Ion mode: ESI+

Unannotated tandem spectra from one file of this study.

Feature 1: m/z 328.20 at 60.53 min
328.2000 999
